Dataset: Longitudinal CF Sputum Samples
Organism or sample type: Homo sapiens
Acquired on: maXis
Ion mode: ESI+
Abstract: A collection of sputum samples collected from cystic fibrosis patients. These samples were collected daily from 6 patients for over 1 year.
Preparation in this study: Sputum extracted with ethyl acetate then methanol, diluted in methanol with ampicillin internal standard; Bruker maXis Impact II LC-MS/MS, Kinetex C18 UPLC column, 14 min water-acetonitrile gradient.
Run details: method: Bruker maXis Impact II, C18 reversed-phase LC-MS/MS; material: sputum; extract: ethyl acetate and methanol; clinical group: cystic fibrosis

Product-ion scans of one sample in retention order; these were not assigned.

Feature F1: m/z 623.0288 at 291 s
623.032 100
133.087 90
155.099 78
177.114 73
222.144 40
216.089 35
401.123 35
102.066 35
130.071 35
175.103 34
616.451 34
432.864 33
89.064 33
521.851 33
347.157 32
540.023 29
253.155 29
341.133 29

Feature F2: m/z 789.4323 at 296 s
229.155 100
486.235 26
373.145 25
606.560 23
682.345 22
459.251 17
605.553 16
458.236 16
231.160 15
555.267 12
537.266 11
653.361 11
343.190 11
714.211 10
487.239 10
603.533 10
460.243 10
618.861 10

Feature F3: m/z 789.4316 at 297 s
229.153 100
486.233 32
605.550 29
668.355 27
373.151 20
669.368 20
230.157 20
458.239 17
682.349 16
169.131 14
606.562 12
650.353 12
555.276 10
342.238 10
316.129 9
374.153 9
654.359 8
215.117 7

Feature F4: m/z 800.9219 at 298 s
229.153 100
650.341 16
373.149 16
682.355 13
677.337 13
486.240 13
668.375 11
204.771 9
677.836 9
686.847 9
569.198 9
705.341 9
342.253 9
458.235 9
458.292 8
459.253 8
245.087 8
583.302 8

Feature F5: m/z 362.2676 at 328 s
240.231 100
307.273 97
262.213 76
126.051 23
241.236 14
152.081 8
179.117 8
353.242 6
192.137 6
205.040 6
262.251 6
355.256 5
136.081 5
288.195 5
278.177 5
218.063 5
280.230 4
183.178 4

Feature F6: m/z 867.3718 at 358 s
453.165 100
454.172 22
603.533 20
605.544 17
604.535 11
606.551 10
604.504 9
84.097 9
452.044 8
455.194 8
120.084 7
756.978 7
545.016 7
279.113 7
635.929 7
739.925 7
504.999 6
709.714 6

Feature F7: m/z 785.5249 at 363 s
268.261 100
184.073 50
371.327 38
603.533 25
269.265 16
372.330 15
605.581 13
604.547 13
752.740 10
437.196 9
270.266 8
678.016 8
693.889 8
250.147 8
207.999 7
596.134 7
288.984 7
354.388 7

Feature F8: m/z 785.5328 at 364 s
268.263 100
371.327 38
269.268 22
184.073 19
605.549 11
372.330 11
603.532 11
437.189 10
339.290 8
604.533 8
373.335 7
393.305 6
265.246 5
371.291 5
714.102 4
355.312 4
242.150 4
185.082 3

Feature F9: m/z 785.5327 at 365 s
268.263 100
371.326 33
184.072 14
269.268 11
603.526 11
605.550 8
393.310 8
372.329 6
437.191 5
438.195 4
676.802 4
605.604 3
339.284 3
616.367 2
654.387 2
511.107 2
453.172 2
185.159 2

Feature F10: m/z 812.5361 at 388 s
184.074 100
812.539 67
627.532 28
208.000 28
628.534 17
631.558 15
629.545 14
366.132 13
810.528 13
605.545 11
671.628 11
583.370 11
630.616 10
363.289 9
797.385 9
272.852 9
375.281 8
669.612 8

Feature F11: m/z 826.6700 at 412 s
184.072 100
339.294 13
399.772 11
479.811 10
477.216 10
698.902 9
481.213 9
107.086 9
739.445 8
470.361 8
510.877 8
609.328 8
292.110 7
775.508 7
121.098 7
790.508 7
371.279 7
320.231 7

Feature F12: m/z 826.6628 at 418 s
184.077 100
185.085 13
826.672 13
99.081 12
741.471 11
655.906 10
475.211 10
292.095 9
398.135 8
760.463 8
645.538 8
291.271 7
688.601 7
282.177 7
124.998 7
223.976 7
472.359 7
688.645 7

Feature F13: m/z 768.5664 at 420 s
184.074 100
768.558 12
577.522 8
628.531 8
164.012 8
235.109 7
606.551 7
766.504 7
716.177 7
766.550 7
146.981 7
165.141 6
81.069 6
479.337 6
709.513 6
397.137 5
341.292 5
519.483 5

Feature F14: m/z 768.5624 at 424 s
184.073 100
577.515 28
627.535 10
629.551 8
120.969 8
185.076 7
125.001 7
230.078 6
582.182 6
240.127 6
516.225 5
195.008 5
199.182 5
257.155 5
194.126 5
199.072 5
625.927 5
478.682 5

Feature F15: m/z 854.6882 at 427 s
184.074 100
577.529 15
185.077 12
366.139 10
656.904 9
208.033 8
681.491 8
203.183 8
249.159 7
850.672 7
367.229 6
455.215 6
453.248 6
628.321 6
256.259 6
757.555 6
802.101 6
403.211 5

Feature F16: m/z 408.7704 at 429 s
312.290 100
255.232 47
272.259 36
184.077 22
335.219 16
264.261 13
331.235 11
102.093 9
399.297 8
345.212 8
351.146 8
145.069 7
224.076 7
349.303 7
321.217 7
349.212 7
256.897 6
407.162 6

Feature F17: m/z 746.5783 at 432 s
184.073 100
605.548 54
606.549 20
603.536 11
604.536 6
607.556 6
185.076 6
578.519 4
577.519 4
267.267 3
339.284 3
98.990 2
266.257 2
744.596 2
195.001 2
81.072 2

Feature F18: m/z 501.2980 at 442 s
461.263 100
341.303 23
443.255 16
151.144 8
426.249 8
478.343 7
197.060 7
331.225 6
361.263 6
328.286 5
339.225 5
357.227 5
493.404 5
495.238 5
486.975 4
120.970 4
149.127 4
486.298 4

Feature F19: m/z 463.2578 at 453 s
294.313 100
312.322 23
155.010 11
392.295 10
84.082 6
157.102 4
98.980 4
228.977 4
158.996 3
413.244 3
149.024 3
252.035 3
376.243 3
191.947 3
230.962 3
194.948 3
317.001 3
196.069 3

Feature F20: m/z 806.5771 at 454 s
184.074 100
146.982 14
361.265 11
606.564 11
385.273 11
605.544 11
619.558 10
669.608 8
339.283 7
510.295 7
327.166 6
544.327 6
603.524 6
619.529 5
420.322 5
279.876 5
757.374 5
340.336 5

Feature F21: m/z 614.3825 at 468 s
138.055 100
264.266 90
520.508 77
265.275 34
168.065 32
186.077 29
521.513 27
502.501 20
366.138 19
204.089 17
503.497 16
522.516 9
504.515 9
490.487 8
126.059 7
104.112 7
612.379 7
253.277 6

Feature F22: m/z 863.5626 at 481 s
603.531 100
605.541 47
604.531 31
184.073 30
264.265 13
606.551 11
601.510 9
95.090 8
267.270 8
175.150 8
607.564 8
265.265 8
605.623 8
168.065 7
297.149 7
181.131 7
284.258 7
859.718 7

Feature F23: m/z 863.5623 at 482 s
603.531 100
604.538 78
605.547 46
606.550 34
184.075 33
601.519 11
97.105 11
299.173 10
612.614 10
208.012 9
366.138 8
495.365 8
313.281 8
209.185 8
265.264 7
294.316 7
657.272 7
625.498 7

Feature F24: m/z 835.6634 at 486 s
184.075 100
577.517 29
361.278 28
575.511 21
185.077 18
776.578 15
652.601 14
835.661 14
653.541 13
652.546 13
538.769 11
472.361 11
475.364 10
262.048 10
207.993 9
405.202 9
755.479 9
747.490 9

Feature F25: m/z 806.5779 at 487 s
184.073 100
625.513 11
185.076 9
146.983 7
605.546 5
86.099 5
207.998 5
620.554 5
750.520 4
203.178 4
339.286 4
626.525 3
186.078 3
337.268 3
138.060 3
723.504 3
179.035 3
603.518 3

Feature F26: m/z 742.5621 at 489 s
184.073 100
603.531 25
605.550 23
604.539 11
267.268 3
146.982 3
185.076 3
606.562 3
337.276 2
362.268 2

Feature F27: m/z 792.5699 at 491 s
605.548 100
184.073 58
606.550 49
607.555 14
604.537 9
267.268 7
352.281 7
603.533 6
735.524 5
341.304 5
135.117 5
185.075 5
146.983 5
265.252 5
790.621 3
354.301 3
247.240 3
353.283 3

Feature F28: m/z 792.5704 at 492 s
605.548 100
184.074 60
606.550 42
607.556 10
339.291 6
352.284 6
185.077 5
735.524 5
604.547 4
603.534 4
265.248 3
146.982 3
788.611 3
792.581 3
341.303 3
354.297 3
733.507 2
736.531 2

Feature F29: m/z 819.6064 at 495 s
184.073 100
186.079 13
759.528 10
185.075 8
631.560 8
138.058 7
633.579 7
146.987 6
816.694 5
280.149 4
264.288 4
631.609 3
136.041 3
762.564 3
140.068 3
635.504 3
633.634 3
634.583 3

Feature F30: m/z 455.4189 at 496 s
352.355 100
297.273 21
353.360 19
127.070 9
123.124 8
352.320 8
293.145 7
147.054 6
103.075 6
234.120 6
360.173 5
234.986 5
354.326 5

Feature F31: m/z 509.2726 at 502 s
509.277 100
454.220 21
253.102 9
507.357 9
179.102 8
377.174 8
453.239 7
321.114 7
210.101 6
365.317 5

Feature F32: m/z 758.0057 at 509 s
184.073 100
339.287 6
613.551 4
614.555 4
363.286 3
185.078 3
337.269 2

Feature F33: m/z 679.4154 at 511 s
184.072 100
679.415 38
185.078 13
186.080 12
495.402 9
187.077 9
125.001 7
495.294 7
495.261 7
261.115 6
267.131 6
293.093 6
138.052 5
518.499 5
677.332 5
306.032 5
313.279 5
547.201 5

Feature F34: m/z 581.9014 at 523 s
133.088 100
177.112 76
89.062 73
221.140 37
441.352 29
421.233 26
579.538 26
341.775 26
97.100 24
243.158 24
391.188 23
242.041 23
344.247 23
327.203 23
232.129 20
319.141 20
527.400 20
571.410 20

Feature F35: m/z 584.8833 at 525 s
584.877 100
144.076 62
566.547 42
377.222 41
138.059 37
89.063 35
421.236 35
264.278 32
137.134 31
300.229 30
573.896 27
582.406 26
395.126 25
543.371 25
471.333 24
472.353 24
525.299 24
133.096 24

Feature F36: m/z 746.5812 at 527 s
184.074 100
605.549 27
606.551 12
603.531 7
185.077 5
604.536 3
265.254 2

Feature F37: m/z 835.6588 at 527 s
184.075 100
835.665 19
651.530 18
776.603 16
653.540 15
577.517 14
775.517 13
605.549 12
185.076 12
361.265 11
833.636 10
650.580 10
652.597 10
146.985 10
535.389 8
747.494 8
167.088 7
652.531 7

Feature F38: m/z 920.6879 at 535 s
920.686 100
184.075 63
313.314 45
177.112 34
133.089 30
161.058 28
903.674 25
548.391 23
605.536 23
114.140 22
357.348 22
628.491 20
772.497 19
904.670 18
283.186 18
504.342 18
815.601 18
917.755 18

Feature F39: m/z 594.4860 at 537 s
104.110 100
594.482 67
184.074 64
86.098 16
125.001 14
423.198 8
118.090 8
125.030 7
591.474 6
533.415 6
126.004 6
479.212 6
185.095 5
167.067 5
104.131 5
305.169 5

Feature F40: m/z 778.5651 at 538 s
184.074 100
185.077 15
389.303 12
146.983 12
385.275 11
387.290 11
723.492 10
599.499 10
719.458 8
361.269 7
577.523 6
775.635 6
774.636 5
388.295 4
337.272 4
386.280 4
308.302 4
418.305 3

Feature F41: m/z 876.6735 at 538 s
184.074 100
876.679 32
874.669 15
859.628 13
185.080 11
820.645 10
819.631 10
125.004 9
818.600 8
815.594 7
133.087 7
313.307 7
357.331 6
873.652 6
693.645 6
817.608 5
873.715 5
86.100 5

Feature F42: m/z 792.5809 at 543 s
184.074 100
605.548 53
606.548 25
735.527 22
733.509 9
788.613 8
146.981 5
792.590 5
734.521 5
736.534 5
737.549 5
789.614 4
604.533 4
185.076 4
589.550 4
603.533 3
790.619 3
607.549 3

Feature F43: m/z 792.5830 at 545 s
184.074 100
605.551 53
606.555 25
735.529 10
185.076 8
146.982 6
604.540 5
792.588 5
733.507 5
607.555 4
789.617 4
603.534 4
736.527 4
788.612 3
734.532 3
790.620 3
97.102 3
339.291 3

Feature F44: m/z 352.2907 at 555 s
184.075 100
264.268 87
265.273 15
185.076 9
266.301 6
104.107 5
86.099 4
334.306 3
223.099 3
125.004 3
326.155 3
109.098 3
265.127 2
222.219 2
291.112 2
111.082 2

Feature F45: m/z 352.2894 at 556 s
264.268 100
184.073 90
125.000 23
185.077 12
265.272 9
184.206 5
82.070 5
122.105 5
97.102 5
236.239 5
86.117 4
205.108 4
332.278 4
262.274 3
310.165 3

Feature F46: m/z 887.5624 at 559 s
184.074 100
627.536 25
283.025 22
341.301 21
628.541 16
342.320 16
629.545 14
163.148 8
203.179 8
732.532 8
606.545 8
161.127 8
270.134 8
303.983 8
339.310 7
825.531 7
269.244 7
626.515 7

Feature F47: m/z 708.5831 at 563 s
184.074 100
185.077 27
186.078 14

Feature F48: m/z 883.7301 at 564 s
184.073 100
185.075 12
880.708 11
627.523 8
883.721 7
879.692 4
881.725 4
603.544 4
283.018 4
143.142 4
183.147 3
186.089 3
186.116 3
265.267 3
761.583 3
578.256 3
628.529 3
703.568 3

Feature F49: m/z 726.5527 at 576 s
666.482 100
337.272 99
542.489 82
339.288 44
667.488 42
543.489 37
184.073 25
726.554 22
338.274 20
363.288 18
392.291 18
146.983 17
390.276 14
589.555 14
587.532 11
668.483 10
544.491 8
585.520 7

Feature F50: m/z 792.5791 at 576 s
184.074 100
605.548 19
185.076 11
735.526 10
606.552 9
788.615 6
789.618 5
737.542 4
736.528 4
146.982 3
186.078 3
733.511 2
792.582 2
589.554 2

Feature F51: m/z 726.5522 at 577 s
337.273 100
542.490 91
666.484 83
339.287 48
184.073 37
667.481 28
543.493 24
726.562 24
392.292 23
146.982 16
338.279 15
363.289 14
587.543 14
361.275 9
307.295 9
306.280 8
669.492 8
121.103 7

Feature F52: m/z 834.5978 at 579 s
184.074 100
492.477 42
493.479 18
834.593 15
264.270 13
775.525 13
651.537 11
185.079 10
832.598 9
816.579 8
146.981 8
236.235 6
776.598 6
774.593 6
653.542 6
265.274 6
652.532 5
283.267 5

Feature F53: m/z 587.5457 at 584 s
587.546 100
294.319 3
585.519 3
219.108 3
215.132 3
515.336 3

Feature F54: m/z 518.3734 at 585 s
361.192 100
305.127 47
417.259 46
473.319 27
306.131 13
418.266 11
127.044 9
362.198 8
205.117 8
169.030 7
384.197 5

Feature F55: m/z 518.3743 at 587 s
361.195 100
305.126 53
417.259 53
474.319 16
306.143 16
362.197 15
418.249 10
363.193 10
473.310 8
249.073 7
433.362 7
361.264 5
305.164 5

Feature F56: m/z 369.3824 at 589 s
369.379 100
186.222 45
158.189 43
187.229 9
264.139 6
159.191 5
186.121 5
202.201 5
202.096 5
176.997 5
201.193 5
121.102 5
229.226 4
247.233 4

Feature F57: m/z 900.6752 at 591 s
184.072 100
532.403 9
898.661 8
839.586 7
283.274 7
782.557 7
309.032 7
896.617 7
543.319 6
696.655 6
772.605 6
429.257 6
185.106 6
513.129 6
900.677 6
717.608 6
709.513 5
199.205 5

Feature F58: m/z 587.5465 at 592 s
587.546 100
97.067 7
499.510 6
208.114 5
584.495 5
301.274 5
452.429 5
221.154 5
371.356 5
203.171 5
282.278 4
186.073 4
324.291 4

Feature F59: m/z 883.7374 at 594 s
184.073 100
880.722 11
627.537 8
605.548 6
603.511 5
256.196 5
701.548 5
768.577 4
628.531 4
743.638 4
123.118 4
777.050 3
186.075 3

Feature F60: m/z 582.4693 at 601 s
368.349 100
311.298 37
582.471 27
369.352 26
123.119 22
281.296 10
299.308 10
282.276 8
312.299 6
391.201 5
319.149 5
394.365 5
197.081 4
235.208 4
297.304 4
137.055 4
310.315 4
195.066 4
